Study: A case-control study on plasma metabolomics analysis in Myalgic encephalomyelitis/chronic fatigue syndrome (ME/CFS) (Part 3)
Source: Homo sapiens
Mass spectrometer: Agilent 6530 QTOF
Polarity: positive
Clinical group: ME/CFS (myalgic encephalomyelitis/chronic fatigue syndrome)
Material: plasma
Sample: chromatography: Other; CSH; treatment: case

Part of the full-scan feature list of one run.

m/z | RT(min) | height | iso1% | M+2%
450.350 | 11.68 | 2.4e3 | - | -
413.266 | 11.69 | 7.7e3 | - | -
356.347 | 11.69 | 4.0e3 | - | -
254.821 | 11.69 | 2.6e3 | - | -
1431.360 | 11.69 | 2.4e3 | - | -
285.261 | 11.69 | 2.3e3 | - | -
695.145 | 11.70 | 5.2e3 | - | -
205.189 | 11.70 | 3.0e3 | - | -
303.308 | 11.71 | 4.7e3 | - | -
732.659 | 11.71 | 3.7e3 | - | -
506.415 | 11.71 | 2.4e3 | - | -
150.026 | 11.71 | 5.8e3 | - | -
175.145 | 11.71 | 2.5e3 | - | -
233.223 | 11.71 | 2.5e3 | - | -
272.259 | 11.72 | 2.8e3 | - | -
259.241 | 11.72 | 2.5e3 | - | -
372.358 | 11.73 | 9.9e3 | - | -
243.209 | 11.73 | 6.3e3 | - | -
239.149 | 11.73 | 3.2e3 | - | -
352.247 | 11.74 | 9.3e3 | - | -
905.528 | 11.74 | 5.8e3 | - | -
746.628 | 11.74 | 5.7e3 | - | -
161.131 | 11.74 | 4.4e3 | - | -
664.458 | 11.74 | 3.7e3 | - | -
299.268 | 11.74 | 2.8e3 | - | -
147.117 | 11.74 | 2.5e3 | - | -
350.251 | 11.74 | 2.5e3 | - | -
338.234 | 11.74 | 2.3e3 | - | -
737.697 | 11.75 | 6.1e3 | - | -
219.209 | 11.75 | 4.7e3 | - | -
273.256 | 11.75 | 2.7e3 | - | -
738.705 | 11.75 | 5.0e3 | - | -
242.120 | 11.75 | 4.4e3 | - | -
300.149 | 11.75 | 4.1e3 | - | -
303.305 | 11.75 | 4.0e3 | - | -
228.108 | 11.75 | 3.9e3 | - | -
313.287 | 11.75 | 3.8e3 | - | -
195.121 | 11.75 | 3.7e3 | - | -
1494.267 | 11.75 | 3.4e3 | 118 | -
1497.272 | 11.75 | 2.8e3 | - | -
